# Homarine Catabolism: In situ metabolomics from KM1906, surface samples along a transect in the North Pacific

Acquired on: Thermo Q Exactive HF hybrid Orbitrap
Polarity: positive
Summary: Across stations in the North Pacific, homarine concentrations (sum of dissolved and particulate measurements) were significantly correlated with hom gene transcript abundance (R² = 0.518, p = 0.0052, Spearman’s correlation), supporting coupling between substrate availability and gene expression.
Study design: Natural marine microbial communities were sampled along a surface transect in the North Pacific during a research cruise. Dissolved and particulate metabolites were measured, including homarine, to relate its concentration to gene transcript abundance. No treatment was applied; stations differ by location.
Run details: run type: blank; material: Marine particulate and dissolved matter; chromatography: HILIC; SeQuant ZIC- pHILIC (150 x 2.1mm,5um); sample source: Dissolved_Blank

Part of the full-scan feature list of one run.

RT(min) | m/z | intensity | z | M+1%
10.97 | 136.076 | 1.5e4 | - | -
10.98 | 382.877 | 5.4e4 | - | -
10.98 | 77.039 | 3.3e4 | - | -
10.98 | 574.852 | 2.9e4 | - | -
10.98 | 108.045 | 1.6e4 | - | -
11.00 | 556.842 | 3.9e4 | 1 | 36
11.00 | 318.939 | 3.6e4 | - | -
11.00 | 84.058 | 2.9e4 | - | -
11.00 | 536.781 | 2.3e4 | - | -
11.00 | 313.983 | 2.1e4 | - | -
11.00 | 122.027 | 1.7e4 | - | -
11.00 | 140.143 | 1.6e4 | - | -
11.00 | 266.180 | 1.5e4 | - | -
11.01 | 110.072 | 8.4e4 | - | -
11.01 | 652.830 | 2.3e4 | - | -
11.01 | 227.281 | 1.9e4 | - | -
11.01 | 233.055 | 1.6e4 | - | -
11.03 | 60.058 | 5.9e4 | - | -
11.03 | 73.040 | 1.7e4 | - | -
11.04 | 100.040 | 1.5e4 | - | -
11.06 | 253.946 | 2.3e4 | - | -
11.06 | 630.848 | 2.2e4 | - | -
11.06 | 241.003 | 1.8e4 | - | -
11.06 | 122.060 | 1.8e4 | - | -
11.06 | 191.111 | 1.8e4 | - | -
11.06 | 284.294 | 1.5e4 | - | -
11.08 | 352.909 | 8.8e4 | - | -
11.08 | 416.847 | 6.7e4 | 1 | 30
11.08 | 335.978 | 4.7e4 | - | -
11.08 | 382.130 | 3.4e4 | - | -
11.08 | 140.037 | 2.7e4 | - | -
11.08 | 129.066 | 1.9e4 | - | -
11.08 | 354.906 | 1.8e4 | - | -
11.08 | 73.085 | 1.7e4 | - | -
11.08 | 196.060 | 1.7e4 | - | -
11.08 | 124.040 | 1.7e4 | - | -
11.09 | 552.871 | 6.2e4 | 1 | 32
11.09 | 246.099 | 2.0e4 | - | -
11.09 | 185.117 | 1.6e4 | - | -
11.09 | 186.196 | 1.6e4 | - | -
11.09 | 498.796 | 1.6e4 | - | -
11.09 | 147.080 | 1.5e4 | - | -
11.11 | 274.932 | 4.9e4 | - | -
11.11 | 353.906 | 3.8e4 | - | -
11.11 | 430.886 | 2.9e4 | - | -
11.11 | 191.128 | 1.6e4 | - | -
11.11 | 413.987 | 1.6e4 | - | -
11.11 | 159.076 | 1.6e4 | - | -
11.11 | 140.126 | 1.6e4 | - | -
11.12 | 151.061 | 9.5e4 | - | -
11.12 | 125.082 | 1.9e4 | - | -
11.12 | 99.067 | 1.6e4 | - | -
11.12 | 72.045 | 1.6e4 | - | -
11.14 | 105.043 | 7.2e4 | - | -
11.14 | 452.881 | 2.0e4 | - | -
11.14 | 476.814 | 1.9e4 | - | -
11.14 | 227.277 | 1.6e4 | - | -
11.15 | 77.039 | 3.1e4 | - | -
11.15 | 393.957 | 1.8e4 | - | -
11.15 | 480.862 | 1.8e4 | - | -
11.15 | 107.061 | 1.6e4 | - | -
11.15 | 261.143 | 1.6e4 | - | -
11.17 | 210.998 | 6.4e4 | - | -
11.17 | 294.972 | 5.0e4 | - | -
11.17 | 161.009 | 2.7e4 | - | -
11.17 | 142.996 | 2.2e4 | - | -
11.20 | 473.897 | 2.6e4 | - | -
11.20 | 432.917 | 2.0e4 | - | -
11.20 | 114.066 | 1.9e4 | - | -
11.22 | 354.939 | 2.5e4 | - | -
11.22 | 217.004 | 1.6e4 | - | -
11.23 | 194.045 | 7.1e4 | - | -
11.23 | 360.324 | 1.8e4 | - | -
11.23 | 198.149 | 1.8e4 | - | -
11.23 | 313.913 | 1.6e4 | - | -
11.23 | 196.975 | 1.6e4 | - | -
11.25 | 147.076 | 8.0e4 | - | -
11.25 | 238.986 | 3.1e4 | - | -
11.25 | 195.122 | 2.2e4 | - | -
11.25 | 125.038 | 1.9e4 | - | -
11.25 | 202.144 | 1.5e4 | - | -
11.26 | 216.123 | 2.3e4 | - | -
11.26 | 547.916 | 1.9e4 | - | -
11.28 | 77.039 | 3.1e4 | - | -
11.28 | 172.097 | 1.9e4 | - | -
11.28 | 554.869 | 1.8e4 | - | -
11.29 | 130.050 | 4.9e4 | - | -
11.29 | 113.060 | 2.2e4 | - | -
11.29 | 274.894 | 1.8e4 | - | -
11.31 | 155.043 | 3.2e4 | - | -
11.31 | 84.045 | 2.3e4 | - | -
11.31 | 92.071 | 2.0e4 | - | -
11.31 | 164.107 | 1.6e4 | - | -
11.31 | 340.348 | 1.5e4 | - | -
11.32 | 176.139 | 2.1e4 | - | -
11.34 | 480.862 | 1.7e4 | - | -
11.34 | 122.027 | 1.6e4 | - | -
11.36 | 161.128 | 2.3e4 | - | -
11.36 | 272.143 | 2.1e4 | - | -
11.36 | 158.118 | 2.0e4 | - | -
11.36 | 151.096 | 1.7e4 | - | -
11.36 | 166.064 | 1.6e4 | - | -
11.36 | 121.101 | 1.5e4 | - | -
11.37 | 133.061 | 3.5e4 | - | -
11.37 | 115.076 | 2.1e4 | - | -
11.37 | 71.050 | 1.7e4 | - | -
11.37 | 185.117 | 1.5e4 | - | -
11.40 | 570.985 | 2.6e4 | - | -
11.40 | 227.276 | 1.9e4 | - | -
11.40 | 140.143 | 1.5e4 | - | -
11.42 | 139.027 | 5.3e4 | - | -
11.42 | 656.948 | 2.0e4 | - | -
11.42 | 475.999 | 2.0e4 | - | -
11.42 | 314.147 | 1.8e4 | - | -
11.42 | 179.064 | 1.6e4 | - | -
11.43 | 146.092 | 6.4e4 | - | -
11.43 | 419.001 | 4.1e4 | - | -
11.43 | 374.040 | 2.9e4 | - | -
11.43 | 168.029 | 2.5e4 | - | -
11.45 | 60.058 | 5.8e4 | - | -
11.46 | 509.010 | 7.6e4 | 1 | 27
11.46 | 705.104 | 3.4e4 | - | -
11.46 | 145.097 | 1.9e4 | - | -
11.46 | 256.165 | 1.8e4 | - | -
11.46 | 412.993 | 1.7e4 | - | -
11.46 | 381.297 | 1.5e4 | - | -
11.46 | 430.036 | 1.5e4 | - | -
11.48 | 101.108 | 4.2e4 | - | -
11.48 | 556.989 | 3.7e4 | - | -
11.48 | 634.966 | 3.4e4 | - | -
11.48 | 727.086 | 2.7e4 | - | -
11.48 | 182.045 | 2.7e4 | - | -
11.48 | 648.962 | 2.7e4 | - | -
11.48 | 140.021 | 2.4e4 | - | -
11.48 | 765.070 | 2.4e4 | - | -
11.48 | 368.097 | 2.3e4 | - | -
11.48 | 126.066 | 2.2e4 | - | -
11.48 | 416.051 | 2.0e4 | - | -
11.48 | 391.011 | 1.9e4 | - | -
11.50 | 530.992 | 5.5e4 | - | -
11.50 | 612.984 | 1.8e4 | - | -
11.50 | 496.979 | 1.8e4 | - | -
11.50 | 352.175 | 1.7e4 | - | -
11.50 | 578.971 | 1.7e4 | - | -
11.50 | 242.223 | 1.6e4 | - | -
11.53 | 280.900 | 3.1e4 | - | -
11.53 | 151.096 | 1.8e4 | - | -
11.53 | 712.944 | 1.7e4 | - | -
11.53 | 227.272 | 1.6e4 | - | -
11.53 | 357.098 | 1.6e4 | - | -
11.53 | 208.934 | 1.5e4 | - | -
11.54 | 103.051 | 4.2e4 | - | -
11.54 | 130.061 | 1.5e4 | - | -
11.54 | 284.294 | 1.5e4 | - | -
11.56 | 553.870 | 1.9e4 | - | -
11.57 | 366.109 | 2.9e4 | - | -
11.57 | 124.041 | 1.7e4 | - | -
11.57 | 340.348 | 1.7e4 | - | -
11.59 | 90.055 | 6.7e4 | - | -
11.59 | 67.042 | 2.6e4 | - | -
11.59 | 468.942 | 1.5e4 | - | -
11.60 | 360.150 | 2.7e4 | - | -
11.60 | 266.181 | 1.8e4 | - | -
11.60 | 212.165 | 1.6e4 | - | -
11.60 | 334.089 | 1.5e4 | - | -
11.62 | 153.077 | 1.7e4 | - | -
11.64 | 117.066 | 5.3e4 | - | -
11.64 | 360.324 | 1.8e4 | - | -
11.64 | 159.065 | 1.8e4 | - | -
11.64 | 417.847 | 1.5e4 | - | -
11.64 | 140.107 | 1.5e4 | - | -
11.65 | 279.903 | 3.7e4 | - | -
11.65 | 110.060 | 1.6e4 | - | -
11.65 | 139.075 | 1.6e4 | - | -
11.67 | 476.814 | 1.7e4 | - | -
11.67 | 170.154 | 1.7e4 | - | -
11.68 | 191.074 | 3.1e4 | - | -
11.68 | 536.781 | 1.6e4 | - | -
11.68 | 384.358 | 1.5e4 | - | -
11.70 | 150.014 | 8.9e4 | - | -
11.70 | 124.040 | 1.7e4 | - | -
11.70 | 93.070 | 1.7e4 | - | -
11.70 | 378.905 | 1.5e4 | - | -
11.71 | 88.040 | 1.9e4 | - | -
11.71 | 304.176 | 1.5e4 | - | -
11.71 | 383.877 | 1.5e4 | - | -
11.73 | 183.040 | 2.1e4 | - | -
11.74 | 115.050 | 2.1e4 | - | -
11.74 | 322.867 | 2.1e4 | - | -
11.74 | 193.134 | 1.5e4 | - | -
11.76 | 195.088 | 1.9e4 | - | -
11.78 | 96.056 | 4.1e4 | - | -
11.78 | 97.051 | 1.5e4 | - | -
11.79 | 70.041 | 1.9e4 | - | -
11.79 | 369.135 | 1.7e4 | - | -
11.79 | 106.065 | 1.7e4 | - | -
11.79 | 114.066 | 1.6e4 | - | -
11.79 | 105.070 | 1.6e4 | - | -
11.79 | 116.082 | 1.5e4 | - | -
11.81 | 76.040 | 7.6e4 | - | -
11.81 | 294.877 | 2.4e4 | - | -
11.81 | 108.045 | 1.8e4 | - | -
11.81 | 175.054 | 1.6e4 | - | -
11.81 | 458.803 | 1.5e4 | - | -
11.82 | 395.919 | 4.1e4 | - | -
11.82 | 130.050 | 3.9e4 | - | -
11.82 | 278.995 | 2.6e4 | - | -
11.82 | 218.045 | 2.2e4 | - | -
11.82 | 171.101 | 2.0e4 | - | -
11.82 | 201.033 | 1.9e4 | - | -
11.82 | 107.061 | 1.8e4 | - | -
11.82 | 452.881 | 1.7e4 | - | -
11.82 | 252.045 | 1.7e4 | - | -
11.82 | 166.064 | 1.6e4 | - | -
11.82 | 295.972 | 1.6e4 | - | -
11.82 | 217.004 | 1.6e4 | - | -
11.82 | 102.034 | 1.5e4 | - | -
11.82 | 140.126 | 1.5e4 | - | -
11.84 | 89.035 | 2.2e4 | - | -
11.84 | 144.081 | 1.7e4 | - | -
11.84 | 102.067 | 1.7e4 | - | -
11.84 | 124.051 | 1.6e4 | - | -
11.84 | 209.153 | 1.5e4 | - | -
11.86 | 98.060 | 1.8e4 | - | -
11.86 | 122.060 | 1.6e4 | - | -
11.87 | 60.058 | 5.9e4 | - | -
11.89 | 470.938 | 1.8e4 | - | -
11.89 | 124.041 | 1.7e4 | - | -
11.90 | 338.870 | 4.9e4 | - | -
11.90 | 156.991 | 2.0e4 | - | -
11.90 | 334.089 | 1.8e4 | - | -
11.90 | 227.274 | 1.7e4 | - | -
11.92 | 203.114 | 6.6e4 | - | -
11.92 | 84.045 | 2.7e4 | - | -
11.92 | 304.899 | 2.5e4 | - | -
11.93 | 192.024 | 2.7e4 | - | -
11.93 | 268.893 | 1.6e4 | - | -
11.95 | 652.830 | 1.8e4 | - | -
11.95 | 158.117 | 1.6e4 | - | -
11.96 | 277.098 | 3.1e4 | - | -
11.96 | 175.108 | 2.2e4 | - | -
11.96 | 234.133 | 1.8e4 | - | -
11.96 | 252.144 | 1.6e4 | - | -
11.96 | 147.080 | 1.5e4 | - | -
11.96 | 288.289 | 1.5e4 | - | -
11.98 | 141.955 | 1.6e4 | - | -
11.98 | 140.143 | 1.6e4 | - | -
11.98 | 89.060 | 1.6e4 | - | -
11.98 | 243.074 | 1.5e4 | - | -
12.00 | 358.877 | 2.7e4 | - | -
12.00 | 185.154 | 1.8e4 | - | -
12.00 | 452.881 | 1.7e4 | - | -
12.00 | 413.872 | 1.5e4 | - | -
12.01 | 181.011 | 2.5e4 | - | -
12.01 | 318.896 | 2.3e4 | - | -
12.01 | 374.853 | 2.1e4 | - | -
12.01 | 109.065 | 1.9e4 | - | -
12.01 | 202.144 | 1.9e4 | - | -
12.01 | 111.081 | 1.8e4 | - | -
12.01 | 176.139 | 1.6e4 | - | -
12.03 | 438.829 | 3.5e4 | - | -
12.03 | 300.977 | 2.4e4 | - | -
12.03 | 315.301 | 2.1e4 | - | -
12.03 | 168.029 | 2.0e4 | - | -
12.03 | 380.858 | 1.8e4 | - | -
12.03 | 261.952 | 1.6e4 | - | -
12.03 | 126.091 | 1.5e4 | - | -
12.04 | 275.928 | 4.3e4 | - | -
12.04 | 139.988 | 1.7e4 | - | -
12.04 | 482.836 | 1.6e4 | - | -
12.04 | 301.884 | 1.5e4 | - | -
12.06 | 113.071 | 3.7e4 | - | -
12.06 | 183.975 | 2.4e4 | - | -
12.06 | 230.175 | 1.5e4 | - | -
12.08 | 210.040 | 5.3e4 | - | -
12.08 | 457.879 | 1.5e4 | - | -
12.08 | 296.918 | 1.5e4 | - | -
12.09 | 162.053 | 2.6e4 | - | -
12.09 | 227.270 | 1.6e4 | - | -
12.11 | 321.913 | 1.6e4 | - | -
12.12 | 220.925 | 2.3e4 | - | -
12.12 | 220.067 | 1.9e4 | - | -
12.14 | 315.920 | 3.4e4 | - | -
12.14 | 113.060 | 1.9e4 | - | -
12.14 | 136.950 | 1.8e4 | - | -
12.14 | 212.033 | 1.6e4 | - | -
12.15 | 134.045 | 8.0e4 | - | -
12.15 | 274.894 | 2.8e4 | - | -
12.15 | 199.991 | 2.1e4 | - | -
12.15 | 129.957 | 1.7e4 | - | -
12.17 | 178.008 | 4.3e4 | - | -
12.17 | 422.869 | 2.6e4 | - | -
12.17 | 86.097 | 1.5e4 | - | -
12.18 | 378.862 | 5.9e4 | - | -
12.18 | 253.946 | 1.7e4 | - | -
12.20 | 402.884 | 3.7e4 | - | -
12.20 | 161.092 | 1.9e4 | - | -
12.22 | 300.885 | 8.4e4 | - | -
12.22 | 240.918 | 6.4e4 | - | -
12.22 | 399.891 | 5.3e4 | - | -
12.22 | 142.948 | 2.0e4 | - | -
12.22 | 175.054 | 1.7e4 | - | -
12.23 | 168.946 | 7.6e4 | - | -
12.23 | 234.918 | 5.3e4 | - | -
12.23 | 316.954 | 2.6e4 | - | -
12.23 | 477.869 | 2.4e4 | - | -
12.23 | 460.854 | 2.2e4 | - | -
12.23 | 360.852 | 1.9e4 | - | -
12.25 | 480.862 | 2.5e4 | - | -
12.25 | 468.942 | 1.6e4 | - | -
12.25 | 319.930 | 1.5e4 | - | -
12.26 | 60.058 | 5.6e4 | - | -
12.26 | 106.972 | 1.7e4 | - | -
12.26 | 147.080 | 1.5e4 | - | -
12.28 | 202.922 | 5.5e4 | - | -
12.28 | 268.893 | 1.9e4 | - | -
12.29 | 375.887 | 2.9e4 | - | -
12.29 | 169.086 | 1.6e4 | - | -
12.31 | 156.991 | 2.5e4 | - | -
12.33 | 238.107 | 2.3e4 | - | -
12.33 | 420.332 | 2.1e4 | - | -
12.34 | 153.077 | 1.8e4 | - | -
12.34 | 164.981 | 1.6e4 | - | -
12.34 | 284.295 | 1.6e4 | - | -
12.34 | 368.098 | 1.5e4 | - | -
12.36 | 357.098 | 1.6e4 | - | -
12.36 | 128.082 | 1.6e4 | - | -
12.37 | 483.110 | 5.9e4 | - | -
12.37 | 142.038 | 2.7e4 | - | -
12.37 | 545.110 | 2.0e4 | - | -
12.37 | 136.062 | 1.8e4 | - | -
12.37 | 147.984 | 1.7e4 | - | -
12.37 | 369.135 | 1.6e4 | - | -
12.39 | 118.123 | 5.4e4 | - | -
12.39 | 433.103 | 2.9e4 | - | -
12.39 | 161.128 | 2.0e4 | - | -
12.39 | 261.143 | 1.7e4 | - | -
12.39 | 629.091 | 1.5e4 | - | -
12.40 | 151.097 | 2.0e4 | - | -
12.40 | 360.150 | 2.0e4 | - | -
12.40 | 416.373 | 1.8e4 | - | -
12.40 | 93.070 | 1.6e4 | - | -
12.40 | 329.280 | 1.6e4 | - | -
12.40 | 314.147 | 1.5e4 | - | -
12.40 | 124.042 | 1.5e4 | - | -
12.40 | 155.118 | 1.5e4 | - | -
12.42 | 208.049 | 2.1e4 | - | -
12.43 | 189.059 | 7.1e4 | - | -
12.43 | 378.150 | 3.7e4 | - | -
12.43 | 227.015 | 1.6e4 | - | -
12.45 | 264.007 | 2.4e4 | - | -
12.45 | 477.104 | 2.3e4 | - | -
12.45 | 481.120 | 1.8e4 | - | -
12.45 | 230.175 | 1.7e4 | - | -
12.45 | 172.097 | 1.7e4 | - | -
12.45 | 168.026 | 1.7e4 | - | -
12.45 | 209.154 | 1.6e4 | - | -
12.47 | 260.055 | 4.8e4 | - | -
12.47 | 311.056 | 4.3e4 | - | -
12.47 | 398.124 | 3.3e4 | - | -
12.47 | 265.041 | 2.8e4 | - | -
12.47 | 202.032 | 2.7e4 | - | -
12.47 | 520.176 | 2.3e4 | - | -
12.47 | 815.284 | 2.3e4 | - | -
12.47 | 418.159 | 2.0e4 | - | -
12.47 | 370.183 | 1.8e4 | - | -
12.47 | 182.997 | 1.6e4 | - | -
12.48 | 543.162 | 6.5e4 | - | -
12.48 | 588.233 | 5.3e4 | - | -
12.48 | 726.347 | 4.8e4 | - | -
12.48 | 434.137 | 4.8e4 | - | -
12.48 | 375.139 | 4.1e4 | - | -
12.48 | 337.153 | 3.9e4 | - | -
12.48 | 462.123 | 2.2e4 | - | -
12.48 | 136.112 | 1.8e4 | - | -
12.48 | 139.050 | 1.7e4 | - | -
12.48 | 673.096 | 1.6e4 | - | -
12.48 | 108.045 | 1.5e4 | - | -
12.48 | 136.076 | 1.5e4 | - | -
12.50 | 730.298 | 5.1e4 | - | -
12.50 | 228.997 | 4.4e4 | - | -
12.50 | 374.194 | 4.0e4 | - | -
12.50 | 515.163 | 4.0e4 | - | -
12.50 | 649.108 | 3.6e4 | - | -
12.50 | 755.044 | 3.2e4 | - | -
12.50 | 455.123 | 3.0e4 | - | -
12.50 | 162.998 | 2.9e4 | - | -
12.50 | 548.165 | 2.3e4 | - | -
12.50 | 125.096 | 2.1e4 | - | -
12.50 | 392.116 | 2.0e4 | - | -
12.50 | 570.147 | 1.8e4 | - | -
12.50 | 436.342 | 1.8e4 | - | -
12.50 | 356.279 | 1.8e4 | - | -
12.50 | 246.099 | 1.7e4 | - | -
12.50 | 198.149 | 1.5e4 | - | -
12.51 | 400.221 | 5.4e4 | - | -
12.51 | 243.059 | 3.9e4 | - | -
12.51 | 333.038 | 2.7e4 | - | -
12.51 | 460.125 | 2.4e4 | - | -
12.51 | 224.014 | 2.4e4 | - | -
